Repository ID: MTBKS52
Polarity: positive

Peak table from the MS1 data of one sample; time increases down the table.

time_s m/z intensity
888 101.512 1.1e1
889 536.201 1.1e1
889 144.990 2.4e1
889 115.969 2.3e1
889 639.114 1.6e1
889 530.458 1.0e1
890 501.382 1.7e1
890 630.593 1.1e1
890 185.989 1.2e1
891 138.977 2.1e1
891 564.544 1.2e1
891 687.158 1.1e1
891 182.193 8.4e0
891 572.532 8.1e0
891 484.489 1.1e1
891 146.983 1.0e1
892 300.986 1.5e1
892 518.483 1.3e1
892 284.289 1.1e1
892 522.501 1.1e1
892 113.965 3.1e1
892 550.532 1.4e1
892 254.906 1.2e1
893 637.305 1.4e1
893 663.460 9.1e0
893 580.587 1.3e1
893 156.990 1.2e1
893 158.988 1.1e1
894 538.528 1.0e1
894 195.998 1.0e1
894 501.370 9.1e0
894 128.953 8.1e0
894 245.884 4.5e1
894 494.824 2.3e1
894 140.957 1.8e1
894 125.974 1.3e1
895 165.992 3.0e1
895 687.142 1.5e1
895 482.477 1.4e1
895 124.961 9.1e0
